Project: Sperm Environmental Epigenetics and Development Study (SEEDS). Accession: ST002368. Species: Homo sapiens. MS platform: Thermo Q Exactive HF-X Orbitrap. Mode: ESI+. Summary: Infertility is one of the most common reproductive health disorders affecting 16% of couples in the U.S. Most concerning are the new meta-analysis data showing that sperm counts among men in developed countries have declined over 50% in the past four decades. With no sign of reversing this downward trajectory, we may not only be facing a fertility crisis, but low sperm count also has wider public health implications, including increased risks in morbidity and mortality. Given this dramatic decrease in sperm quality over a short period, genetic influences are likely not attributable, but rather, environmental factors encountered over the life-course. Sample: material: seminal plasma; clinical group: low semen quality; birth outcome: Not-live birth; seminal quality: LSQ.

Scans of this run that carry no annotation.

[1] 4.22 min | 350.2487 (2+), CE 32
- Large (40-100%): 70.0653, 110.0717, 281.2230, 217.1336, 84.0809, 341.2469, 332.2412, 245.1295, 98.0969, 72.0810

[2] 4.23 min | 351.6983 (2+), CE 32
- Large (40-100%): 351.6981
- Medium (10-40%): 295.1565, 84.0445, 70.0651, 110.0713, 86.0965, 102.0549
- Small (0-10%): 287.1784, 342.6942, 343.1889

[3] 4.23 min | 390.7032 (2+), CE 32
- Large (40-100%): 72.0808, 110.0718, 149.0229, 84.0809, 84.0446
- Medium (10-40%): 129.1022, 372.6924, 376.1856, 86.0970, 102.0556

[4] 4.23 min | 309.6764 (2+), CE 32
- Large (40-100%): 129.1025, 86.0965, 84.0808, 300.6729, 84.0443
- Medium (10-40%): 136.0764, 147.0768, 140.0709, 132.1019, 130.0870

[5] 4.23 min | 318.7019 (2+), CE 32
- Large (40-100%): 318.7023, 84.0810, 241.1075
- Medium (10-40%): 115.0756, 85.0288, 110.0715, 287.1855, 156.0764, 352.2498, 296.1951

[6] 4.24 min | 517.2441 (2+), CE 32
- Large (40-100%): 72.0809, 159.0766, 141.0661, 187.0722, 106.0500, 129.1024, 450.7249
- Medium (10-40%): 102.0551, 84.0445, 84.0809

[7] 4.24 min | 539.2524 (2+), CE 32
- Large (40-100%): 539.2528
- Medium (10-40%): 84.0445, 136.0757, 594.3369, 431.2727, 101.0711, 355.1252, 227.0665, 129.1023
- Small (0-10%): 84.0809

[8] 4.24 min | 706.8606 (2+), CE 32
- Large (40-100%): 706.8630
- Medium (10-40%): 186.1239, 110.0715
- Small (0-10%): 214.1187, 697.8591, 698.3491, 129.1025, 169.0970, 141.1022, 234.1450

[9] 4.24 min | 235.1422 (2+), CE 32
- Large (40-100%): 156.0770, 72.0809
- Medium (10-40%): 110.0715, 187.1440, 370.2086, 55.0546
- Small (0-10%): 207.0302, 130.9793, 157.0800, 269.1607

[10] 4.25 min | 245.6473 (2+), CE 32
- Large (40-100%): 129.1025, 126.0527, 183.9126, 74.0600, 84.0444, 240.1334, 84.0807, 113.0344
- Medium (10-40%): 143.0314, 217.9541

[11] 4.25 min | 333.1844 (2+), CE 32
- Large (40-100%): 86.0965, 110.0713, 129.1025, 120.0810
- Medium (10-40%): 84.0809, 70.0652, 136.0758, 84.0446, 231.1133, 275.1771

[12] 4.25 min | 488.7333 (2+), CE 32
- Large (40-100%): 129.1025, 110.0718, 72.0809, 84.0808, 479.7825, 479.2920, 84.0447
- Medium (10-40%): 186.1238, 70.0654, 101.0714

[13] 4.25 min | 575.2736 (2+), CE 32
- Large (40-100%): 110.0715, 193.0829, 101.0713, 84.0445, 187.1439, 129.1026, 84.0809, 106.0500
- Medium (10-40%): 272.1216, 755.8621

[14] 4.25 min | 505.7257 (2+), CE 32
- Large (40-100%): 136.0757, 129.1023
- Medium (10-40%): 110.0716, 84.0810, 84.0447, 70.0653, 72.0807, 221.0924, 240.1366, 102.0549

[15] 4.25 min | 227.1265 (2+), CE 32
- Large (40-100%): 228.9984, 251.1507, 60.0447, 110.0715
- Medium (10-40%): 183.9120, 116.0709, 166.0615, 234.1233, 173.1290, 235.1195

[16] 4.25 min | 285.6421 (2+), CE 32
- Large (40-100%): 120.0811, 166.0866, 70.0655
- Medium (10-40%): 173.5850, 180.1027, 84.0807, 268.1288, 196.1015, 292.1174, 261.1561

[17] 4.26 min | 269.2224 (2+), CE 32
- Large (40-100%): 269.2221, 260.7096
- Medium (10-40%): 112.1122, 251.7044, 261.2111, 84.0808, 409.3086, 58.0654, 260.2137
- Small (0-10%): 242.6985

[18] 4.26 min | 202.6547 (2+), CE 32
- Large (40-100%): 129.1388, 112.1122
- Medium (10-40%): 189.0011, 192.1021, 146.0967
- Small (0-10%): 156.1019, 170.9911, 175.0823, 84.0807, 117.0394

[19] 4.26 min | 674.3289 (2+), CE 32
- Large (40-100%): 674.3292
- Medium (10-40%): 665.3235, 665.8249, 129.1024
- Small (0-10%): 691.3375, 576.3110, 355.1623, 552.2936, 227.0658, 819.4319

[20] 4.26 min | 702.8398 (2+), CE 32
- Large (40-100%): 702.8412
- Small (0-10%): 129.1022, 691.3369, 576.3105, 947.4918, 159.0766, 819.4338, 187.0717, 552.2927, 477.2423

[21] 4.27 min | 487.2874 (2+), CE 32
- Large (40-100%): 478.7779, 129.1024, 478.2856, 84.0809
- Medium (10-40%): 84.0446, 479.2776, 110.0716, 204.1345, 72.0809, 275.1718

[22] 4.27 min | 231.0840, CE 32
- Large (40-100%): 231.0841
- Small (0-10%): 86.0967, 173.0791, 188.9254, 170.9131, 183.9131, 136.9042, 216.9184, 217.9565, 198.9833

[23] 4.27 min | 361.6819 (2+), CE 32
- Large (40-100%): 201.1224, 84.0810, 84.0448, 130.0857, 291.1559, 72.0807, 147.1124, 204.0984, 213.1238, 90.0548

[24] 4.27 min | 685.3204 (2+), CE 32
- Large (40-100%): 685.3208
- Medium (10-40%): 563.2847, 676.3163
- Small (0-10%): 676.8102, 641.8050, 563.7870, 620.7988, 519.7687, 576.3088, 642.3061

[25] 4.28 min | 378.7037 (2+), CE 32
- Large (40-100%): 201.1234, 110.0714, 86.0965, 129.1026
- Medium (10-40%): 88.0396, 84.0807, 428.5779, 390.2082, 158.0919, 493.2765

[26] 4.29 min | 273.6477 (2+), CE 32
- Large (40-100%): 85.0284, 84.0440, 258.8996, 84.0805, 86.0964
- Medium (10-40%): 202.9124, 259.0637, 397.1857, 71.0488, 130.0864

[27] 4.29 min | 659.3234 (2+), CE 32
- Large (40-100%): 659.3217
- Medium (10-40%): 129.1022, 110.0715, 508.7788
- Small (0-10%): 566.2899, 187.0715, 489.2804, 653.6285, 604.3029, 141.0658

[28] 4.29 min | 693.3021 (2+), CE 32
- Large (40-100%): 693.3068, 688.3074, 129.1024, 110.0714, 684.2994
- Medium (10-40%): 623.6202, 655.9763, 195.0776, 684.7965, 687.9846

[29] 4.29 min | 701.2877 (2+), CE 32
- Large (40-100%): 692.2850, 110.0715, 683.2776, 129.1024, 647.9702, 692.7783, 648.2983, 695.6386, 695.9442
- Medium (10-40%): 683.7719

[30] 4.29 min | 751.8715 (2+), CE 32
- Large (40-100%): 751.8749
- Medium (10-40%): 110.0714, 683.3426
- Small (0-10%): 136.0757, 156.0769, 746.0004, 301.1296, 745.6653, 683.8386, 743.3611

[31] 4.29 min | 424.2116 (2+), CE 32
- Large (40-100%): 72.0809, 106.0499, 129.1023
- Medium (10-40%): 84.0808, 84.0444, 226.1192, 70.0289, 110.0715, 357.6941, 101.0709

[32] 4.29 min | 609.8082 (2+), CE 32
- Large (40-100%): 609.8090
- Medium (10-40%): 129.1023, 691.3348
- Small (0-10%): 576.3103, 101.0712, 819.4330, 601.2968, 477.2431, 552.2931, 110.0718

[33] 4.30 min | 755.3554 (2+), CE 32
- Large (40-100%): 746.3515, 755.3488, 728.3430, 746.8384
- Medium (10-40%): 737.3433, 719.3354, 728.8256, 713.3355, 355.1640, 576.3101

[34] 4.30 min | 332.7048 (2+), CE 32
- Large (40-100%): 310.7099
- Medium (10-40%): 311.2113, 110.0714, 156.0770, 287.7072, 114.1027, 465.3427
- Small (0-10%): 288.2076, 157.0831, 249.1784

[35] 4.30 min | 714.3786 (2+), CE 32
- Large (40-100%): 714.3749, 110.0715
- Medium (10-40%): 964.5046, 679.8477, 147.0769
- Small (0-10%): 130.0499, 195.0863, 129.1022, 680.3437, 705.8449

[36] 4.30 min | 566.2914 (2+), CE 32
- Large (40-100%): 702.8422, 84.0809, 703.3382, 129.1023
- Medium (10-40%): 128.0707, 566.2894, 130.0864, 703.8313, 84.0445, 591.2978

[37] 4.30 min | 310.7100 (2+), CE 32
- Large (40-100%): 310.7103
- Medium (10-40%): 110.0714, 156.0774, 136.0759, 287.7077, 114.1027, 147.0764, 213.0981, 262.1074, 235.1188

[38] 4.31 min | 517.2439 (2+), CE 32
- Large (40-100%): 84.0809, 129.1023, 110.0716, 84.0445, 106.0502, 72.0810, 199.0711, 159.0747, 187.0718, 217.0820

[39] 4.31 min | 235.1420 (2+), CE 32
- Large (40-100%): 207.0302, 130.9799, 84.0441, 156.0762, 110.0713, 72.0807
- Medium (10-40%): 148.9898, 278.1696, 86.0966, 70.0652

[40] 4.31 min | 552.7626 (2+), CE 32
- Large (40-100%): 147.0766, 130.0501, 234.1084, 355.1618, 84.0444
- Medium (10-40%): 129.1026, 552.7690, 101.0712, 217.0821, 102.0551

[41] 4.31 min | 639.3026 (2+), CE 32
- Large (40-100%): 193.0821, 337.1512, 101.0711, 226.0793, 216.0984, 129.1022, 336.1659, 106.0500
- Medium (10-40%): 175.0721, 283.1035

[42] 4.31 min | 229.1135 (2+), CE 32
- Large (40-100%): 120.0809
- Medium (10-40%): 213.0983, 235.1191, 110.0714, 223.0827, 310.1512
- Small (0-10%): 292.1403, 166.0611, 121.0842, 70.0652

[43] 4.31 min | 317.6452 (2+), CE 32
- Large (40-100%): 74.0601, 301.1296, 110.0714, 84.0445
- Medium (10-40%): 158.0924, 237.1286, 56.0498, 317.6416, 533.2327, 186.0879

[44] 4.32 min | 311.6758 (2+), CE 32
- Large (40-100%): 311.6723, 110.0714, 288.6714
- Medium (10-40%): 281.2225, 248.1530, 239.1479, 182.0817, 280.1613, 136.0756, 214.0999

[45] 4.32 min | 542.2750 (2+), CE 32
- Large (40-100%): 542.2755, 110.0715
- Medium (10-40%): 171.1494, 533.2718, 885.4127, 199.1450
- Small (0-10%): 489.7542, 533.7703, 841.4463, 475.7568

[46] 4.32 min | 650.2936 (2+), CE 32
- Large (40-100%): 650.2945
- Medium (10-40%): 641.2886, 641.7853
- Small (0-10%): 226.0796, 529.2237, 129.1021, 101.0714, 337.1504, 102.0549, 900.4125

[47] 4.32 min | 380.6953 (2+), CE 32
- Large (40-100%): 72.0809
- Medium (10-40%): 532.2734, 201.1235, 229.1180, 661.3144
- Small (0-10%): 102.0550, 183.1133, 55.0546, 84.0445, 239.1492

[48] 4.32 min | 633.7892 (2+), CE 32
- Large (40-100%): 234.1084, 147.0767, 110.0717, 130.0502, 624.7843, 402.1770, 355.1613
- Medium (10-40%): 217.0822, 370.1714, 625.2827

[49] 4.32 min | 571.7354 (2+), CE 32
- Large (40-100%): 110.0716, 129.1024, 571.7415, 562.7289, 86.0966, 84.0809, 536.2695, 535.9395, 84.0446
- Medium (10-40%): 101.0712

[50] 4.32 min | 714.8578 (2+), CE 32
- Large (40-100%): 714.8479
- Medium (10-40%): 110.0715, 147.0766, 563.7863, 130.0501, 195.0869
- Small (0-10%): 621.2997, 129.1023, 705.8331, 563.2845

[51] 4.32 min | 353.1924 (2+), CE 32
- Large (40-100%): 129.1023, 60.0446, 105.0660
- Medium (10-40%): 216.0979, 84.0808, 490.2873, 86.0964, 260.1968, 344.6815, 181.0609

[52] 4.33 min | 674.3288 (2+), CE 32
- Large (40-100%): 674.3268
- Medium (10-40%): 665.3232, 665.8256, 552.2945, 129.1022, 576.3107
- Small (0-10%): 355.1633, 691.3370, 819.4315, 947.4921

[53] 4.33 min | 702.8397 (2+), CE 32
- Large (40-100%): 702.8416
- Medium (10-40%): 552.2944
- Small (0-10%): 129.1023, 609.8075, 576.3115, 691.3380, 819.4322, 477.2424, 947.4948, 141.0658

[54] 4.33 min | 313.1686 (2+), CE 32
- Large (40-100%): 110.0715, 74.0601, 187.1080, 299.0612
- Medium (10-40%): 251.1497, 161.0925, 338.1828, 84.0445, 70.0651, 56.0498

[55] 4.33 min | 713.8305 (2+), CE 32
- Large (40-100%): 713.8333
- Medium (10-40%): 563.2848
- Small (0-10%): 620.7981, 563.7869, 621.2977, 670.3160, 704.8268, 576.3069, 519.7691, 129.1021

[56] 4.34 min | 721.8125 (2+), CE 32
- Large (40-100%): 721.8164
- Medium (10-40%): 712.8123, 713.3014
- Small (0-10%): 628.7806, 571.2704, 669.2899, 704.2897, 629.2826, 576.3027, 129.1021

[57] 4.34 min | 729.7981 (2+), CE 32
- Large (40-100%): 729.8003, 720.7938
- Medium (10-40%): 721.2784, 720.3135, 711.7926, 477.2436
- Small (0-10%): 698.2993, 576.3164, 703.2827, 712.2742

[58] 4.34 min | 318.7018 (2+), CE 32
- Large (40-100%): 318.7024, 110.0715, 84.0810
- Medium (10-40%): 156.0768, 287.1862, 74.0598, 84.0445, 301.1283, 85.0281, 115.0755

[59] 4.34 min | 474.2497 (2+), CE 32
- Large (40-100%): 465.7386, 465.2440, 129.1023
- Medium (10-40%): 474.2498, 84.0808, 691.3392, 466.2368, 477.2413, 239.1507, 240.1342

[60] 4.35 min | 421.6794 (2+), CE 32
- Large (40-100%): 129.1023, 84.0809, 154.0497
- Medium (10-40%): 84.0445, 407.1553, 240.1335, 425.1681, 262.1399, 373.1747, 72.0809

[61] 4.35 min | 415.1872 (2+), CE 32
- Large (40-100%): 159.0762, 129.1023, 141.0662, 187.0714, 84.0444, 72.0808, 102.0550, 84.0808
- Medium (10-40%): 70.0652, 643.3041

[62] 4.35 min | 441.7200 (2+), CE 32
- Large (40-100%): 197.1032, 214.1296, 129.1022, 84.0812, 110.0719, 116.0707
- Medium (10-40%): 86.0969, 72.0809, 70.0652, 84.0444

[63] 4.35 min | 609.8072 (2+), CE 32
- Large (40-100%): 609.8084
- Medium (10-40%): 129.1023, 691.3362
- Small (0-10%): 576.3109, 101.0711, 819.4325, 552.2947, 601.2969, 477.2397, 240.1340

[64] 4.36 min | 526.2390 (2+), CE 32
- Large (40-100%): 110.0715, 517.3012, 129.1023, 517.7958, 136.0757
- Medium (10-40%): 84.0444, 84.0809, 147.0776, 156.0780, 201.1245

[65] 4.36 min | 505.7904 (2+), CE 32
- Large (40-100%): 505.7911
- Medium (10-40%): 129.1023, 84.0808
- Small (0-10%): 116.0707, 442.2785, 771.4420, 448.2592, 70.0652, 386.2248, 240.1344

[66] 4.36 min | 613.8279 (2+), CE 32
- Large (40-100%): 613.8289
- Medium (10-40%): 129.1023
- Small (0-10%): 658.3536, 332.1449, 240.1342, 604.8241, 494.2652, 222.1237, 185.0926, 605.3192

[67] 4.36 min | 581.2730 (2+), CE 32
- Large (40-100%): 147.0765, 234.1084, 130.0500, 159.0764, 141.0658
- Medium (10-40%): 84.0444, 187.0719, 129.1022, 581.2729, 102.0550

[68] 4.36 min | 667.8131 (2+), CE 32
- Large (40-100%): 193.0821, 216.0978, 129.1024, 187.0714, 101.0710, 159.0764, 927.4537, 106.0500, 615.2925, 303.1298

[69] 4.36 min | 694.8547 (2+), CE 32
- Large (40-100%): 685.8508, 625.8290, 686.3480, 626.3280, 667.8395
- Medium (10-40%): 658.8323, 668.3391, 652.8337, 646.8323, 129.1025

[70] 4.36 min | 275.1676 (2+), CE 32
- Large (40-100%): 275.1679, 252.1651, 243.1597
- Medium (10-40%): 243.6579, 252.6670, 110.0715, 234.1549, 266.1625
- Small (0-10%): 234.6524, 266.6642

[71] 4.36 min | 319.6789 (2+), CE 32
- Large (40-100%): 84.0807, 110.0713, 130.0501, 136.0756, 129.1021, 84.0447, 85.0287
- Medium (10-40%): 147.0753, 156.0768, 145.0491

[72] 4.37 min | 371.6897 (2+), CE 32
- Large (40-100%): 240.0957, 84.0445, 129.0661, 132.1018, 226.1192, 86.0965, 212.1004
- Medium (10-40%): 243.1343, 354.1722, 129.1014

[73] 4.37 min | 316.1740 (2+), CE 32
- Large (40-100%): 72.0809, 403.2305
- Medium (10-40%): 532.2739, 201.1231, 70.0652, 84.0807
- Small (0-10%): 274.1872, 533.2739, 229.1176, 55.0544

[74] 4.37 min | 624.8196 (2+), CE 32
- Large (40-100%): 624.8196
- Small (0-10%): 560.2978, 129.1023, 616.3085, 560.7982, 615.8171, 354.1210, 616.8032, 110.0714, 551.7790

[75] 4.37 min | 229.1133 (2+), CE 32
- Large (40-100%): 120.0809
- Medium (10-40%): 213.0984, 235.1195, 110.0713, 223.0825, 310.1507
- Small (0-10%): 292.1395, 166.0609, 121.0842, 156.0812

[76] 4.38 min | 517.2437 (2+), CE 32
- Large (40-100%): 494.8992, 129.1024, 495.2335, 72.0808
- Medium (10-40%): 84.0809, 84.0446, 159.0769, 141.0662, 247.0720, 495.5677

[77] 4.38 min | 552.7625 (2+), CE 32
- Large (40-100%): 129.1024, 101.0709, 147.0766, 84.0445
- Medium (10-40%): 130.0501, 84.0809, 110.0715, 355.1612, 234.1082, 576.3069

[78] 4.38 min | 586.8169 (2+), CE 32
- Large (40-100%): 517.7910, 577.8118, 559.8013, 578.3119, 544.7960, 518.2923, 560.3043, 550.7972
- Medium (10-40%): 129.1024, 538.7960

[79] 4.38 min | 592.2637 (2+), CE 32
- Large (40-100%): 592.2647
- Medium (10-40%): 499.2303, 141.0659, 159.0766, 147.0763, 130.0500
- Small (0-10%): 355.1587, 84.0445, 441.7171, 102.0550

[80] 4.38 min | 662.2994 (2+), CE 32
- Large (40-100%): 234.1087, 147.0766, 653.2939, 130.0500
- Medium (10-40%): 159.0766, 141.0661, 653.7921, 187.0721, 217.0824, 662.3007

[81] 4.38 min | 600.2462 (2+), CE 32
- Large (40-100%): 600.2471
- Medium (10-40%): 110.0715, 449.7008, 507.2151, 591.7366, 591.2443
- Small (0-10%): 441.1891, 84.0444, 507.7151, 301.1288

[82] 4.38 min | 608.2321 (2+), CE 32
- Large (40-100%): 608.2272, 556.7202
- Medium (10-40%): 534.7247, 599.2289, 147.0766, 84.0444, 234.1089, 130.0499, 535.2141, 599.7224

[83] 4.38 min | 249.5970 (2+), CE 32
- Large (40-100%): 226.5945
- Medium (10-40%): 249.5974, 176.5681, 227.0963, 154.0580, 84.0444, 212.5965, 163.0632, 171.0787
- Small (0-10%): 167.5631

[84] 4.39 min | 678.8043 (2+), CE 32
- Large (40-100%): 678.8044
- Small (0-10%): 529.2241, 187.0723, 159.0770, 670.2938, 141.0658, 585.7777, 129.1023, 172.0711, 110.0715

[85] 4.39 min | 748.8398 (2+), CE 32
- Large (40-100%): 276.1439, 739.8364, 748.8488, 438.1960, 584.2553, 210.1127, 258.1333
- Medium (10-40%): 216.0978, 740.3184, 230.1380

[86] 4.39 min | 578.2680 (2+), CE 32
- Large (40-100%): 471.2012, 187.1441, 110.0715
- Medium (10-40%): 471.7037, 941.4019, 101.0711, 517.7876, 84.0442, 215.1401, 86.0964

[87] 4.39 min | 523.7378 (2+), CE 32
- Large (40-100%): 494.8982, 495.2323, 129.1023, 159.0769, 84.0446, 141.0661
- Medium (10-40%): 691.3351, 477.2409, 495.5667, 490.8983

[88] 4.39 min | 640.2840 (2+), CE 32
- Large (40-100%): 129.1022, 631.7855, 625.7781, 110.0719, 625.2808, 573.7772
- Medium (10-40%): 616.7753, 616.2850, 631.2806, 105.0654

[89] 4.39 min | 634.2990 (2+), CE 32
- Large (40-100%): 634.3013
- Medium (10-40%): 110.0716, 129.1024, 234.1088, 625.8077, 147.0768, 624.7953, 102.0554, 130.0497, 625.2958

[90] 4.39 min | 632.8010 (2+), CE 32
- Large (40-100%): 632.8010
- Medium (10-40%): 623.7975
- Small (0-10%): 110.0715, 617.7963, 624.2899, 129.1024, 608.7899, 568.2809, 618.2920, 544.2668

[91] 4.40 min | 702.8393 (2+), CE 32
- Large (40-100%): 110.0714, 301.1294, 902.9099
- Medium (10-40%): 903.4064, 284.1028, 166.0613, 136.0754, 273.1343, 903.9058, 853.3785

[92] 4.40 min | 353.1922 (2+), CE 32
- Large (40-100%): 129.1029, 84.0807, 60.0445, 110.0716
- Medium (10-40%): 105.0659, 70.0652, 86.0963, 84.0449, 216.1005, 260.1972

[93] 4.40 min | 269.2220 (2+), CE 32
- Large (40-100%): 269.2210, 260.7084, 260.2039, 84.0807, 112.1127
- Medium (10-40%): 58.0654, 110.0711, 251.7038, 409.3061, 251.1990

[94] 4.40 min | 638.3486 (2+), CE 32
- Large (40-100%): 638.3493, 129.1023
- Medium (10-40%): 216.0977, 105.0660, 186.1238, 234.1084
- Small (0-10%): 147.0765, 130.0500, 490.2623, 181.0610

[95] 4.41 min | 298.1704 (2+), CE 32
- Large (40-100%): 300.0622, 298.1717, 275.1678, 266.1635
- Medium (10-40%): 243.1600, 275.6705, 110.0714, 282.0520, 289.1653, 234.1554

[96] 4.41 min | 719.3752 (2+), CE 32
- Large (40-100%): 710.3724, 710.8610
- Medium (10-40%): 129.1024, 216.0982, 105.0663, 692.3623, 671.3540, 701.3653, 234.1092
- Small (0-10%): 186.1247

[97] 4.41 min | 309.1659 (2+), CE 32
- Large (40-100%): 72.0810, 291.1608, 84.0809, 130.0860
- Medium (10-40%): 130.0513, 518.2582, 403.2299, 225.0793, 225.1302, 210.1126

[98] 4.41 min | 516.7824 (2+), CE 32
- Large (40-100%): 516.7819
- Medium (10-40%): 494.8983, 495.2332, 129.1024
- Small (0-10%): 84.0810, 72.0808, 84.0444, 247.0713, 468.2562, 116.0709

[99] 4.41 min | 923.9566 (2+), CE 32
- Large (40-100%): 923.9510
- Medium (10-40%): 767.3580
- Small (0-10%): 767.8491, 915.4429, 201.1232, 1533.6737, 914.9450, 129.1020, 183.1128, 195.0875

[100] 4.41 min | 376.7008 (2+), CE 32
- Large (40-100%): 84.0806, 129.1020, 84.0446, 147.0764, 136.0770, 130.0507, 72.0811
- Medium (10-40%): 110.0710, 86.0963, 70.0652
